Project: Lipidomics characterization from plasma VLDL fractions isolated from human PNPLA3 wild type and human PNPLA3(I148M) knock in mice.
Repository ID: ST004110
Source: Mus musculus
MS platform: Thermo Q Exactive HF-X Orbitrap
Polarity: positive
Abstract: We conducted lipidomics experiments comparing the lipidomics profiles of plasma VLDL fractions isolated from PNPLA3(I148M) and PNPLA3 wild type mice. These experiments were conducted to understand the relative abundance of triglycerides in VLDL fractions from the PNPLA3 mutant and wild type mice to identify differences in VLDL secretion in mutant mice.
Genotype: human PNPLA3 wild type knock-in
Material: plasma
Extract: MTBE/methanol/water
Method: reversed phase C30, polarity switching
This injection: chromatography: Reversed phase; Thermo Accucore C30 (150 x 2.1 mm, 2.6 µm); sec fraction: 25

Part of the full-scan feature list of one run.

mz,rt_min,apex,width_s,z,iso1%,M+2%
562.5757,19.61,1.6e5,38,-,-,-
746.6609,19.61,1.6e5,18,-,-,-
453.3982,19.61,1.6e5,123,-,-,-
323.2189,19.61,1.4e5,29,-,-,-
226.1298,19.62,2.1e5,147,-,-,-
246.1203,19.62,1.7e5,40,-,-,-
202.1438,19.62,1.7e5,91,-,-,-
215.1755,19.62,1.6e5,72,-,-,-
740.5781,19.62,1.6e5,14,-,-,-
766.7179,19.62,1.5e5,20,-,-,-
218.1081,19.62,1.4e5,8,-,-,-
215.0791,19.64,4.2e5,163,-,-,-
1018.7864,19.65,2.4e5,5,1,79,-
311.2557,19.65,1.7e5,165,-,-,-
816.7084,19.66,2.9e5,15,1,77,-
226.0991,19.66,2.4e5,174,-,-,-
257.1607,19.66,1.9e5,430,-,-,-
365.1923,19.66,1.5e5,39,-,-,-
265.1268,19.66,1.5e5,11,-,-,-
801.4945,19.66,1.5e5,39,-,-,-
415.3032,19.68,3.4e5,183,-,-,-
686.4397,19.68,2.2e5,245,-,-,-
713.6562,19.68,1.7e5,19,-,-,-
272.1857,19.68,1.4e5,8,-,-,-
897.6950,19.69,4.2e5,8,-,-,-
295.2244,19.69,1.4e5,9,-,-,-
215.1254,19.72,4.6e5,367,-,-,-
226.9515,19.74,3.1e5,248,-,-,-
917.7424,19.74,2.1e5,8,-,-,-
263.1493,19.74,1.8e5,109,-,-,-
210.0985,19.74,1.5e5,25,-,-,-
744.6743,19.74,1.4e5,7,-,-,-
661.6613,19.75,1.5e5,11,-,-,-
265.0034,19.75,1.4e5,85,-,-,-
255.1450,19.77,1.7e5,88,-,-,-
890.7246,19.77,1.5e5,4,-,-,-
791.6910,19.78,2.2e5,20,-,-,-
989.7932,19.80,5.7e5,13,-,-,-
271.1764,19.80,1.7e5,11,-,-,-
281.1597,19.80,1.6e5,16,-,-,-
496.3849,19.80,1.5e5,8,-,-,-
989.7014,19.81,5.5e5,6,1,74,34
269.1605,19.81,2.2e5,222,-,-,-
242.1868,19.81,2.2e5,7,-,-,-
254.1610,19.81,2.1e5,306,-,-,-
297.1671,19.81,1.6e5,75,-,-,-
258.1561,19.81,1.4e5,9,-,-,-
266.1475,19.82,1.7e5,29,-,-,-
230.2479,19.82,1.5e5,24,-,-,-
688.5209,19.82,1.4e5,9,-,-,-
222.1348,19.84,1.9e5,63,-,-,-
994.7867,19.85,8.2e5,6,-,-,-
551.2409,19.85,2.1e5,125,-,-,-
272.9697,19.85,1.8e5,149,-,-,-
751.6329,19.85,1.5e5,40,-,-,-
873.6948,19.88,6.1e5,7,-,-,-
351.3299,19.88,2.0e5,93,-,-,-
408.3320,19.88,1.7e5,7,-,-,-
311.1445,19.88,1.6e5,59,-,-,-
264.1811,19.88,1.5e5,23,-,-,-
921.7640,19.90,4.4e5,13,-,-,-
897.6949,19.90,4.3e5,7,1,62,-
939.6849,19.90,1.9e5,10,-,-,-
202.1437,19.90,1.8e5,9,-,-,-
307.2490,19.90,1.7e5,179,-,-,-
277.2021,19.90,1.5e5,42,-,-,-
261.2423,19.90,1.4e5,6,-,-,-
331.2092,19.90,1.4e5,21,-,-,-
990.7960,19.91,4.4e5,12,1,43,-
341.1933,19.91,1.8e5,8,-,-,-
963.7782,19.91,1.6e5,3,-,-,-
263.1866,19.91,1.6e5,30,-,-,-
939.7764,19.91,1.5e5,7,-,-,-
372.2800,19.91,1.5e5,4,-,-,-
378.3209,19.91,1.4e5,10,-,-,-
761.6718,19.91,1.4e5,7,-,-,-
280.1760,19.93,2.0e5,155,-,-,-
321.2644,19.93,1.5e5,4,-,-,-
286.2376,19.93,1.4e5,4,-,-,-
311.2556,19.94,1.8e5,31,-,-,-
432.2806,19.94,1.8e5,38,-,-,-
320.2559,19.94,1.6e5,18,-,-,-
278.1601,19.94,1.5e5,20,-,-,-
947.7131,19.96,2.1e5,4,-,-,-
329.1569,19.96,1.6e5,10,-,-,-
207.1492,19.96,1.4e5,15,-,-,-
617.6346,19.97,1.6e5,30,-,-,-
388.2541,19.99,2.9e5,84,-,-,-
231.1201,19.99,1.7e5,154,-,-,-
323.1825,19.99,1.7e5,26,-,-,-
293.2086,19.99,1.6e5,48,-,-,-
283.1874,19.99,1.5e5,25,-,-,-
1020.8014,20.00,3.0e5,9,1,103,-
1011.8145,20.00,2.6e5,4,1,102,-
236.1948,20.00,2.6e5,8,-,-,-
313.1167,20.00,2.2e5,191,-,-,-
956.7697,20.00,2.1e5,4,-,-,-
313.1619,20.00,2.0e5,42,-,-,-
224.1502,20.00,1.8e5,11,-,-,-
406.2929,20.00,1.8e5,19,-,-,-
510.4041,20.00,1.7e5,13,-,-,-
965.7001,20.01,6.6e5,6,1,84,36
987.8148,20.01,2.3e5,7,-,-,-
785.6883,20.01,2.3e5,55,-,-,-
236.4381,20.01,2.2e5,4,-,-,-
686.6564,20.01,1.7e5,39,-,-,-
297.1670,20.01,1.7e5,9,-,-,-
343.2455,20.01,1.6e5,16,-,-,-
305.1573,20.01,1.6e5,10,-,-,-
672.5261,20.01,1.4e5,5,-,-,-
429.3187,20.01,1.4e5,14,-,-,-
209.1648,20.03,1.4e5,22,-,-,-
248.1242,20.04,2.0e5,308,-,-,-
281.1597,20.04,1.5e5,10,-,-,-
244.1404,20.06,1.8e5,56,-,-,-
215.1754,20.07,1.8e5,17,-,-,-
210.0985,20.07,1.5e5,5,-,-,-
425.2873,20.07,1.4e5,5,-,-,-
291.2537,20.09,1.6e5,12,-,-,-
483.2720,20.09,1.5e5,40,-,-,-
323.2188,20.09,1.5e5,25,-,-,-
915.6845,20.09,1.4e5,7,-,-,-
293.1720,20.09,1.4e5,9,-,-,-
376.3186,20.10,4.2e5,180,-,-,-
760.6676,20.10,4.0e5,81,-,-,-
231.1350,20.10,2.5e5,73,-,-,-
265.2023,20.10,2.4e5,112,-,-,-
204.1595,20.10,2.0e5,109,-,-,-
409.1982,20.10,1.8e5,89,-,-,-
369.3498,20.10,1.8e5,19,-,-,-
628.5000,20.10,1.6e5,30,-,-,-
743.6784,20.10,1.6e5,20,-,-,-
814.7146,20.10,1.6e5,11,-,-,-
224.1587,20.10,1.5e5,8,-,-,-
321.2642,20.10,1.5e5,4,-,-,-
248.1869,20.10,1.4e5,5,-,-,-
430.3640,20.10,1.4e5,10,-,-,-
965.7919,20.12,5.9e5,7,-,-,-
1065.8257,20.12,5.7e5,6,1,80,-
272.1548,20.12,3.0e5,203,-,-,-
271.1764,20.12,1.5e5,11,-,-,-
337.1604,20.12,1.4e5,13,-,-,-
873.6948,20.13,7.1e5,7,1,50,-
842.7242,20.13,6.9e5,7,1,60,-
344.1761,20.13,3.2e5,195,-,-,-
939.7769,20.13,2.7e5,10,-,-,-
261.1962,20.13,1.5e5,14,-,-,-
286.2376,20.13,1.5e5,6,-,-,-
923.7116,20.15,4.0e5,9,1,72,-
989.7942,20.15,1.7e5,3,-,-,-
744.6736,20.15,1.4e5,6,-,-,-
973.7267,20.16,5.0e5,5,1,53,-
275.1238,20.16,4.2e5,285,-,-,-
1039.8106,20.16,2.7e5,4,-,-,-
255.2179,20.16,2.1e5,333,-,-,-
847.6800,20.16,1.9e5,3,-,-,-
268.1398,20.16,1.8e5,48,-,-,-
791.6900,20.16,1.4e5,10,-,-,-
226.1299,20.18,1.9e5,33,-,-,-
341.1568,20.18,1.4e5,11,-,-,-
413.2661,20.19,5.5e5,311,1,26,-
823.6788,20.19,3.8e5,7,1,56,-
372.2802,20.19,2.2e5,25,-,-,-
212.1757,20.19,1.7e5,30,-,-,-
240.1530,20.19,1.4e5,9,-,-,-
932.7708,20.20,5.8e5,7,1,76,-
882.7539,20.20,2.2e5,9,-,-,-
856.7396,20.20,2.0e5,10,-,-,-
452.3584,20.20,1.9e5,26,-,-,-
277.2021,20.20,1.9e5,9,-,-,-
563.5336,20.20,1.7e5,8,-,-,-
291.2538,20.20,1.5e5,5,-,-,-
288.1302,20.20,1.4e5,6,-,-,-
770.6902,20.20,1.4e5,3,-,-,-
792.7082,20.22,6.3e5,8,1,55,-
906.7556,20.22,5.9e5,5,1,59,-
227.1002,20.22,3.2e5,158,-,-,-
384.3470,20.22,1.4e5,5,-,-,-
814.7155,20.22,1.4e5,8,-,-,-
211.1805,20.23,2.5e5,190,-,-,-
797.6634,20.23,2.1e5,4,-,-,-
320.2559,20.23,1.6e5,6,-,-,-
850.6983,20.25,3.9e5,17,-,-,-
619.5962,20.25,2.5e5,103,-,-,-
942.7039,20.25,2.3e5,10,-,-,-
647.6272,20.25,1.7e5,13,-,-,-
360.1804,20.25,1.5e5,5,-,-,-
915.7769,20.28,3.4e5,17,-,-,-
213.1710,20.28,1.8e5,6,-,-,-
849.6949,20.29,6.8e5,18,-,-,-
891.6849,20.29,2.8e5,7,-,-,-
268.1021,20.29,2.1e5,228,-,-,-
230.1874,20.29,1.8e5,10,-,-,-
928.7357,20.29,1.7e5,9,-,-,-
637.6245,20.29,1.4e5,10,-,-,-
880.7183,20.31,4.1e5,5,1,62,-
992.7198,20.31,2.5e5,4,-,-,-
991.7152,20.31,2.4e5,4,-,-,-
958.7863,20.31,2.3e5,7,-,-,-
242.6912,20.31,2.2e5,3,-,-,-
266.1475,20.31,1.9e5,17,-,-,-
257.1359,20.31,1.6e5,25,-,-,-
997.8029,20.32,8.1e5,18,1,63,-
212.1493,20.32,2.4e5,92,-,-,-
915.6847,20.32,2.3e5,7,-,-,-
713.6563,20.32,2.0e5,47,-,-,-
224.1502,20.32,1.8e5,18,-,-,-
254.1611,20.32,1.5e5,31,-,-,-
949.7265,20.34,6.7e5,6,1,83,-
1015.8112,20.34,4.3e5,6,1,79,-
350.2664,20.34,3.8e5,186,-,-,-
686.4398,20.34,1.9e5,9,-,-,-
311.1445,20.34,1.9e5,25,-,-,-
252.1450,20.34,1.6e5,14,-,-,-
765.7205,20.34,1.6e5,12,-,-,-
221.1011,20.34,1.5e5,10,-,-,-
937.7989,20.35,2.4e5,6,-,-,-
297.1670,20.36,2.2e5,17,-,-,-
356.2853,20.36,2.1e5,26,-,-,-
740.5779,20.36,1.7e5,14,-,-,-
294.9389,20.36,1.5e5,8,-,-,-
918.7033,20.38,2.2e5,8,-,-,-
421.3518,20.38,2.0e5,156,-,-,-
255.1450,20.38,2.0e5,3,-,-,-
259.1401,20.39,2.5e5,352,-,-,-
659.6037,20.39,1.7e5,9,-,-,-
916.7807,20.41,2.1e5,15,-,-,-
240.1453,20.41,1.9e5,350,-,-,-
285.1308,20.42,7.7e5,277,-,-,-
882.7553,20.42,5.0e5,11,1,56,-
919.7577,20.42,2.3e5,3,-,-,-
270.1424,20.44,1.7e5,56,-,-,-
294.1550,20.45,2.2e5,175,-,-,-
726.6110,20.45,2.1e5,43,-,-,-
763.6069,20.45,1.9e5,8,-,-,-
282.1176,20.45,1.8e5,49,-,-,-
288.2532,20.45,1.7e5,10,-,-,-
546.2855,20.47,3.6e5,28,-,-,-
533.5410,20.47,2.3e5,9,-,-,-
214.1801,20.47,2.2e5,20,-,-,-
309.2031,20.47,2.2e5,18,-,-,-
661.6612,20.47,1.8e5,37,-,-,-
967.7163,20.48,7.0e5,6,1,75,-
1022.8198,20.48,5.2e5,8,1,57,-
1014.8310,20.48,4.7e5,5,-,-,-
236.9419,20.48,4.5e5,4,-,-,-
964.8153,20.48,4.4e5,8,-,-,-
1013.8291,20.48,3.8e5,5,-,-,-
236.9493,20.48,3.3e5,5,-,-,-
931.9172,20.48,3.2e5,7,1,44,-
201.1598,20.48,2.8e5,82,-,-,-
212.1587,20.48,2.4e5,302,-,-,-
373.1834,20.48,2.4e5,18,-,-,-
329.1933,20.48,2.4e5,270,-,-,-
202.1381,20.48,2.2e5,89,-,-,-
210.1602,20.48,2.1e5,74,-,-,-
338.2174,20.48,2.1e5,122,-,-,-
1003.8175,20.48,2.0e5,4,-,-,-
341.1569,20.48,2.0e5,15,-,-,-
215.1756,20.48,1.7e5,6,-,-,-
563.5338,20.48,1.5e5,15,-,-,-
236.6911,20.50,6.3e5,5,-,-,-
987.8130,20.50,4.4e5,6,-,-,-
236.6988,20.50,4.3e5,4,-,-,-
989.8242,20.50,3.9e5,4,-,-,-
762.6037,20.50,3.2e5,13,-,-,-
290.2337,20.50,2.7e5,57,-,-,-
309.2278,20.50,2.6e5,66,-,-,-
679.6352,20.50,2.5e5,29,-,-,-
295.2128,20.50,2.5e5,87,-,-,-
283.2129,20.50,2.4e5,104,-,-,-
542.4268,20.50,2.4e5,42,-,-,-
217.6843,20.50,2.1e5,4,-,-,-
791.6898,20.50,2.0e5,10,-,-,-
432.2383,20.50,2.0e5,9,-,-,-
974.8675,20.50,1.9e5,6,-,-,-
243.1815,20.50,1.8e5,23,-,-,-
615.4879,20.50,1.8e5,18,-,-,-
248.1868,20.50,1.7e5,22,-,-,-
230.1873,20.51,7.3e5,6,-,-,-
273.1670,20.51,6.3e5,433,-,-,-
230.1948,20.51,5.2e5,4,-,-,-
963.8139,20.51,4.3e5,7,-,-,-
230.4382,20.51,4.0e5,5,-,-,-
1000.8181,20.51,3.9e5,5,-,-,-
455.3772,20.51,3.7e5,10,-,-,-
891.6860,20.51,3.4e5,6,-,-,-
230.4454,20.51,3.1e5,4,-,-,-
806.7239,20.51,3.1e5,13,-,-,-
937.7983,20.51,2.8e5,4,-,-,-
962.8137,20.51,2.7e5,3,-,-,-
269.1604,20.51,2.7e5,27,-,-,-
249.1555,20.51,2.2e5,213,-,-,-
438.2275,20.51,2.0e5,13,-,-,-
239.0802,20.51,1.9e5,102,-,-,-
617.6345,20.51,1.8e5,25,-,-,-
686.6568,20.51,1.8e5,9,-,-,-
281.1597,20.51,1.6e5,23,-,-,-
288.1301,20.51,1.6e5,12,-,-,-
976.7974,20.52,4.3e5,5,-,-,-
224.8324,20.52,3.2e5,13,-,-,-
287.1466,20.52,2.4e5,139,-,-,-
483.2724,20.52,2.0e5,17,-,-,-
248.1241,20.52,2.0e5,6,-,-,-
323.1825,20.52,1.9e5,11,-,-,-
453.3980,20.52,1.8e5,8,-,-,-
765.7208,20.52,1.7e5,11,-,-,-
278.1601,20.52,1.5e5,6,-,-,-
381.3405,20.52,1.5e5,11,-,-,-
973.8661,20.54,2.5e5,9,-,-,-
665.5994,20.54,2.4e5,69,-,-,-
341.1933,20.54,2.1e5,38,-,-,-
307.2490,20.54,1.9e5,34,-,-,-
644.4943,20.55,1.6e5,16,-,-,-
392.3134,20.57,3.2e5,185,-,-,-
889.7252,20.57,2.3e5,6,-,-,-
551.2406,20.57,1.8e5,7,-,-,-
331.2092,20.57,1.5e5,5,-,-,-
863.7111,20.58,3.2e5,8,1,59,-
280.1759,20.58,2.0e5,24,-,-,-
266.1966,20.58,1.9e5,282,-,-,-
213.1097,20.60,3.4e5,160,-,-,-
726.6108,20.60,1.9e5,11,-,-,-
814.7144,20.60,1.7e5,10,-,-,-
335.2189,20.60,1.5e5,6,-,-,-
250.1777,20.61,8.0e5,346,-,-,-
705.6389,20.61,5.0e5,259,-,-,-
255.0750,20.61,2.5e5,167,-,-,-
659.6037,20.61,1.8e5,5,-,-,-
430.3643,20.61,1.7e5,8,-,-,-
204.1239,20.61,1.5e5,7,-,-,-
406.3292,20.63,3.7e5,166,-,-,-
849.6945,20.63,2.2e5,5,-,-,-
432.2804,20.63,1.6e5,12,-,-,-
280.0966,20.64,2.9e5,108,-,-,-
409.1980,20.64,1.8e5,12,-,-,-
267.1566,20.64,1.6e5,10,-,-,-
320.2558,20.64,1.4e5,4,-,-,-
943.7166,20.66,5.0e5,6,1,62,-
285.1670,20.66,3.1e5,209,-,-,-
313.9962,20.66,2.7e5,149,-,-,-
230.9423,20.66,2.6e5,8,-,-,-
221.1011,20.66,2.4e5,15,-,-,-
740.6098,20.66,2.3e5,11,-,-,-
381.1495,20.66,1.9e5,30,-,-,-
266.1474,20.66,1.8e5,18,-,-,-
325.1981,20.66,1.5e5,9,-,-,-
261.2423,20.66,1.4e5,10,-,-,-
207.1492,20.66,1.4e5,11,-,-,-
230.6913,20.67,4.1e5,8,-,-,-
230.6985,20.67,2.7e5,8,-,-,-
978.8143,20.67,2.6e5,9,1,78,-
990.8275,20.67,2.6e5,5,-,-,-
221.1758,20.67,2.3e5,12,-,-,-
1079.8955,20.67,2.1e5,4,-,-,-
743.5590,20.67,2.0e5,3,-,-,-
432.2379,20.67,2.0e5,4,-,-,-
686.4395,20.67,1.7e5,7,-,-,-
917.7014,20.69,6.0e5,5,1,49,-
952.8004,20.69,3.4e5,5,-,-,-
977.7572,20.69,2.9e5,17,1,88,-
213.1710,20.69,1.9e5,19,-,-,-
420.3318,20.69,1.5e5,6,-,-,-
224.1875,20.70,5.2e5,5,-,-,-
964.8168,20.70,4.2e5,7,-,-,-
224.1946,20.70,3.7e5,6,-,-,-
224.4385,20.70,3.0e5,6,-,-,-
295.2492,20.72,2.3e5,59,-,-,-
301.1621,20.72,2.1e5,12,-,-,-
339.2140,20.72,1.5e5,9,-,-,-
883.7582,20.73,3.6e5,5,-,-,-
385.2926,20.73,2.2e5,135,-,-,-
661.6609,20.73,2.0e5,23,-,-,-
308.2433,20.73,1.6e5,7,-,-,-
272.9697,20.74,2.3e5,18,-,-,-
240.1706,20.74,2.2e5,70,-,-,-
311.1826,20.74,2.1e5,181,-,-,-
637.6241,20.74,2.0e5,7,-,-,-
232.1546,20.74,2.0e5,11,-,-,-
837.5914,20.74,1.9e5,11,-,-,-
248.1241,20.74,1.8e5,14,-,-,-
240.1083,20.74,1.8e5,11,-,-,-
430.3642,20.74,1.7e5,5,-,-,-
384.3472,20.74,1.7e5,17,-,-,-
701.6559,20.74,1.7e5,9,-,-,-
271.1764,20.74,1.6e5,17,-,-,-
867.6844,20.76,5.2e5,4,1,53,-
277.1405,20.76,3.0e5,136,-,-,-
768.7079,20.76,2.7e5,4,-,-,-
235.1552,20.76,2.4e5,16,-,-,-
571.4612,20.76,2.1e5,5,-,-,-
997.8059,20.76,2.1e5,4,-,-,-
204.1596,20.76,2.0e5,27,-,-,-
311.2554,20.76,1.9e5,17,-,-,-
211.6840,20.77,3.8e5,5,-,-,-
889.7980,20.77,3.0e5,4,-,-,-
211.6901,20.77,3.0e5,6,-,-,-
785.6887,20.77,2.8e5,32,-,-,-
573.4878,20.77,2.7e5,4,-,-,-
759.6734,20.77,2.5e5,77,-,-,-
